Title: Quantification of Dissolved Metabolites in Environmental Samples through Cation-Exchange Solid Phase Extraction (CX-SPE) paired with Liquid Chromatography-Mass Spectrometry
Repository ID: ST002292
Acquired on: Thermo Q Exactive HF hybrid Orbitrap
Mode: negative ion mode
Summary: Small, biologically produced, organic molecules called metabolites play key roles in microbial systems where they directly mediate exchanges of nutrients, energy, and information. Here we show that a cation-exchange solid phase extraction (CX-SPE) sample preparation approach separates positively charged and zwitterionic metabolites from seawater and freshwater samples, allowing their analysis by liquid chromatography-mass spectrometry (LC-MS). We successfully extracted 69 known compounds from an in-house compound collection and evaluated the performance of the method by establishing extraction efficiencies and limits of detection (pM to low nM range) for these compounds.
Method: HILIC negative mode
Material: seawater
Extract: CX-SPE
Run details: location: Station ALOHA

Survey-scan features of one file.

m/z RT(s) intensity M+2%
381.204 310 1.7e5 -
167.053 310 1.5e5 -
293.761 310 6.2e4 -
172.062 311 3.0e5 -
162.078 311 2.2e5 -
174.078 311 1.6e5 -
160.051 311 1.5e5 -
119.024 311 1.4e5 -
200.094 311 1.4e5 -
146.035 311 1.3e5 -
112.998 311 1.2e5 -
155.036 311 1.2e5 -
165.078 311 1.1e5 -
204.089 311 1.1e5 -
201.089 311 9.7e4 -
473.283 311 9.6e4 -
135.030 311 9.3e4 -
152.046 311 8.8e4 -
212.002 311 7.8e4 -
178.054 311 7.3e4 -
197.083 311 6.5e4 -
62.113 312 3.0e5 -
144.056 312 2.7e5 -
61.861 312 2.6e5 -
202.073 312 2.2e5 -
515.175 312 2.0e5 -
149.046 312 2.0e5 -
187.062 312 1.8e5 -
183.067 312 1.6e5 -
61.998 312 1.5e5 -
158.046 312 1.5e5 -
174.067 312 1.3e5 -
188.094 312 1.2e5 -
227.215 312 1.2e5 -
237.090 312 1.1e5 -
211.074 312 1.0e5 -
275.073 312 9.7e4 -
229.084 312 8.8e4 -
189.089 312 8.5e4 -
176.082 312 7.9e4 -
115.003 312 5.2e4 -
251.032 313 1.7e5 -
304.087 313 1.6e5 -
104.024 313 1.4e5 -
358.055 313 1.1e5 -
101.980 313 7.9e4 -
120.019 313 7.4e4 -
222.063 314 2.7e5 -
311.169 314 2.0e5 -
231.944 314 8.8e4 -
188.990 314 8.1e4 -
183.037 315 2.8e5 -
161.913 315 2.5e5 -
227.211 315 1.0e5 -
444.199 315 1.0e5 -
265.148 315 7.7e4 -
293.753 315 6.7e4 -
250.892 316 2.8e5 -
227.202 316 2.2e5 -
339.201 316 1.4e5 -
274.080 316 1.3e5 -
117.091 316 8.0e4 -
88.003 316 7.9e4 -
196.025 316 6.4e4 -
61.017 317 2.0e5 -
161.046 317 1.6e5 -
182.020 317 1.5e5 -
221.875 317 1.0e5 -
134.894 317 9.5e4 -
212.132 317 8.4e4 -
171.102 317 8.4e4 -
174.495 317 7.2e4 -
65.997 317 2.5e5 -
134.071 317 2.4e5 -
108.019 317 2.3e5 -
67.029 317 1.9e5 -
117.019 317 8.7e4 -
136.103 317 8.0e4 -
212.016 317 6.0e4 -
148.112 317 5.7e4 -
164.065 317 5.6e4 -
190.001 318 3.1e5 -
201.510 318 1.4e5 -
212.002 318 6.2e4 -
143.107 319 2.4e5 -
116.024 319 2.2e5 -
313.932 319 1.8e5 -
200.173 319 7.3e4 -
124.051 320 3.6e5 -
66.009 320 3.5e5 -
69.008 320 1.7e5 -
61.017 320 1.6e5 -
149.076 320 6.6e4 -
61.003 320 6.3e4 -
176.082 320 5.7e4 -
390.176 321 1.4e5 -
61.027 321 8.9e4 -
199.007 321 6.9e4 -
229.063 321 6.8e4 -
164.071 323 1.1e5 -
148.070 323 6.7e4 -
172.121 324 9.4e4 -
244.029 324 7.3e4 -
217.909 325 9.5e4 -
173.026 325 5.0e4 -
227.213 326 4.9e4 -
219.907 327 7.0e4 -
297.153 327 6.6e4 -
238.128 327 6.2e4 -
147.067 328 3.0e5 -
122.035 328 2.2e5 -
188.057 328 7.2e4 -
139.965 328 5.9e4 -
95.060 328 5.1e4 -
93.045 328 4.5e4 -
198.078 329 2.0e5 -
116.024 329 1.8e5 -
117.055 329 1.5e5 -
210.078 329 1.2e5 -
156.056 329 1.1e5 -
183.008 329 1.1e5 -
224.093 329 8.5e4 -
155.035 329 7.6e4 -
227.105 329 6.9e4 -
229.084 329 5.8e4 -
242.105 329 5.8e4 -
189.002 329 5.7e4 -
194.012 329 5.6e4 -
243.100 329 5.3e4 -
198.954 329 4.7e4 -
199.073 332 7.0e4 -
223.073 332 6.4e4 -
137.046 332 5.9e4 -
214.081 333 1.9e5 -
194.506 333 6.3e4 -
206.013 333 7.5e4 -
230.105 335 6.2e4 -
260.130 335 5.7e4 -
227.208 335 5.1e4 -
114.935 336 3.7e5 -
258.044 336 9.5e4 -
117.045 336 5.4e4 -
170.046 336 4.7e4 -
194.004 337 1.9e5 -
212.019 338 6.0e4 -
134.972 338 4.6e4 -
61.027 340 6.9e4 -
167.053 342 1.5e5 -
110.035 344 3.6e5 -
124.051 344 3.2e5 -
147.067 344 3.1e5 -
150.067 344 3.0e5 -
159.067 344 2.9e5 -
122.035 344 2.7e5 -
66.009 344 2.7e5 -
186.078 344 2.5e5 -
95.024 344 2.3e5 -
107.024 344 2.2e5 -
149.046 344 1.7e5 -
108.019 344 1.7e5 -
123.067 344 1.7e5 -
93.008 344 1.7e5 -
134.071 344 1.7e5 -
69.008 344 1.6e5 -
198.078 344 1.5e5 -
67.029 344 1.5e5 -
121.040 344 1.4e5 -
161.083 344 1.3e5 -
109.051 344 1.0e5 -
98.035 344 8.5e4 -
139.050 344 7.5e4 -
227.105 344 5.3e4 -
65.997 345 2.3e5 -
99.019 345 2.2e5 -
104.024 345 1.1e5 -
160.062 345 9.6e4 -
165.078 345 8.7e4 -
84.019 345 8.5e4 -
110.043 345 8.3e4 -
152.046 345 8.3e4 -
150.030 345 7.1e4 -
135.030 345 7.1e4 -
84.044 345 6.7e4 -
134.059 345 6.5e4 -
94.040 345 6.2e4 -
193.073 345 5.0e4 -
99.055 345 4.9e4 -
149.083 345 4.5e4 -
114.935 347 3.8e5 -
123.067 347 2.5e5 -
154.087 347 1.4e5 -
199.073 347 7.9e4 -
142.040 347 6.2e4 -
233.155 347 6.2e4 -
258.922 347 5.8e4 -
255.100 347 5.8e4 -
95.060 347 5.7e4 -
172.070 347 4.7e4 -
133.065 347 6.9e4 -
202.991 348 1.3e5 -
263.917 348 1.0e5 -
312.172 348 5.3e4 -
215.997 348 5.1e4 -
167.836 348 4.7e4 -
221.155 349 5.4e4 -
123.067 350 1.9e5 -
162.067 350 1.7e5 -
134.071 350 1.3e5 -
136.862 352 4.5e4 -
114.935 353 3.5e5 -
61.036 354 6.3e4 -
275.093 354 6.1e4 -
221.984 354 6.0e4 -
185.154 355 4.6e4 -
168.495 356 1.7e5 -
239.140 356 1.4e5 -
242.176 356 1.4e5 -
61.017 356 9.1e4 -
61.003 356 5.1e4 -
127.075 356 5.0e4 -
179.057 356 4.7e4 -
208.028 357 1.0e5 -
95.068 357 5.8e4 -
194.940 357 5.6e4 -
143.070 357 5.5e4 -
79.956 358 2.5e5 -
153.981 358 4.7e4 -
114.935 359 3.1e5 -
101.023 360 9.3e4 -
61.027 360 5.6e4 -
79.956 362 2.8e5 -
191.009 362 1.9e5 -
97.999 362 7.9e4 -
120.045 362 7.1e4 -
212.017 362 5.6e4 -
94.962 362 4.6e4 -
122.035 363 1.8e5 -
226.018 363 7.2e4 -
91.039 363 6.9e4 -
254.104 363 5.1e4 -
137.046 363 4.5e4 -
146.499 364 8.4e4 -
165.981 364 5.1e4 -
205.007 365 9.2e4 -
137.024 365 6.6e4 -
197.999 365 5.5e4 -
191.511 365 5.0e4 -
164.035 366 2.1e5 -
176.986 366 4.7e4 -
122.035 368 2.1e5 -
188.004 369 1.3e5 -
107.060 369 9.9e4 -
211.074 370 4.4e4 -
215.129 371 1.3e5 -
241.218 371 6.1e4 -
61.027 371 5.7e4 -
159.067 372 3.8e5 -
186.078 372 3.6e5 -
122.035 372 3.4e5 -
90.009 372 3.4e5 -
66.009 372 3.1e5 -
177.078 372 2.8e5 -
138.066 372 2.7e5 -
96.056 372 2.5e5 -
162.067 372 2.4e5 -
144.056 372 2.3e5 -
172.062 372 2.3e5 -
116.024 372 2.3e5 -
173.083 372 2.3e5 -
198.078 372 2.1e5 -
146.072 372 2.0e5 -
162.078 372 1.8e5 -
89.013 372 1.8e5 -
190.073 372 1.6e5 -
119.061 372 1.5e5 -
174.078 372 1.5e5 -
202.073 372 1.5e5 -
200.094 372 1.4e5 -
160.051 372 1.4e5 -
161.046 372 1.4e5 -
216.089 372 1.4e5 -
225.089 372 1.3e5 -
156.056 372 1.2e5 -
104.024 372 1.2e5 -
119.024 372 1.1e5 -
111.019 372 1.1e5 -
158.072 372 1.0e5 -
133.040 372 9.9e4 -
188.094 372 9.7e4 -
164.082 372 9.2e4 -
228.089 372 8.4e4 -
200.057 372 8.1e4 -
187.073 372 7.6e4 -
94.004 372 6.5e4 -
237.090 372 6.3e4 -
93.045 372 6.0e4 -
150.030 372 6.0e4 -
199.073 372 6.0e4 -
140.046 372 5.9e4 -
176.057 372 5.8e4 -
136.942 372 5.8e4 -
242.104 372 5.7e4 -
178.062 372 5.3e4 -
146.046 372 4.8e4 -
223.073 372 4.8e4 -
119.048 372 4.8e4 -
215.105 372 4.7e4 -
115.050 372 4.5e4 -
135.067 373 2.2e5 -
175.062 373 2.1e5 -
149.046 373 2.0e5 -
93.008 373 2.0e5 -
189.078 373 2.0e5 -
121.040 373 1.8e5 -
134.071 373 1.8e5 -
123.067 373 1.7e5 -
108.019 373 1.7e5 -
151.062 373 8.2e4 -
94.040 373 7.6e4 -
201.089 373 6.1e4 -
137.046 373 5.9e4 -
76.987 374 9.7e4 -
96.044 374 4.5e4 -
61.017 375 1.2e5 -
61.036 375 5.0e4 -
203.093 375 6.8e4 -
168.030 376 4.9e4 -
255.100 377 4.7e4 -
114.935 379 3.4e5 -
155.946 379 5.5e4 -
212.875 379 5.1e4 -
225.077 379 5.1e4 -
197.999 379 5.0e4 -
172.991 380 2.8e5 -
254.013 380 2.7e5 -
173.002 380 8.9e4 -
223.018 383 2.2e5 -
167.053 383 1.6e5 -
124.039 384 4.7e4 -
175.062 386 3.1e5 -
95.024 386 2.9e5 -
93.008 386 2.5e5 -
108.019 386 2.3e5 -
162.078 386 2.1e5 -
149.046 386 2.1e5 -
99.019 386 1.9e5 -
134.071 386 1.9e5 -
123.067 386 1.8e5 -
161.083 386 1.6e5 -
161.046 386 1.6e5 -
69.008 386 1.4e5 -
158.046 386 1.2e5 -
104.024 386 1.2e5 -
188.057 386 1.1e5 -
164.082 386 1.1e5 -
199.073 386 1.0e5 -
156.056 386 1.0e5 -
188.094 386 9.8e4 -
204.089 386 9.1e4 -
155.035 386 8.7e4 -
199.061 386 6.8e4 -
182.046 386 6.1e4 -
255.100 386 5.8e4 -
95.060 386 5.4e4 -
146.046 386 5.4e4 -
227.105 386 5.3e4 -
149.060 387 1.3e5 -
243.088 387 5.0e4 -
272.019 388 1.3e5 -
286.912 388 8.8e4 -
205.050 388 5.2e4 -
269.042 388 4.7e4 -
288.910 388 4.4e4 -
94.963 388 4.4e4 -
194.053 389 4.6e4 -
185.045 392 7.3e4 -
140.985 393 2.0e5 -
157.025 393 9.9e4 -
200.057 393 4.5e4 -
210.059 393 1.8e5 -
89.013 393 1.1e5 -
184.001 393 8.7e4 -
187.097 393 4.9e4 -
124.001 393 4.7e4 -
183.983 394 9.0e4 -
162.959 394 6.2e4 -
149.986 394 6.1e4 -
61.027 394 5.5e4 -
61.010 394 5.1e4 -
226.010 394 4.8e4 -
188.994 395 2.2e5 -
232.925 395 1.3e5 -
143.034 395 1.1e5 -
147.029 395 6.0e4 -
312.012 395 5.9e4 -
207.050 395 5.2e4 -
386.183 395 4.5e4 -
61.017 396 1.7e5 -
211.280 396 5.2e4 -
161.002 396 5.0e4 -
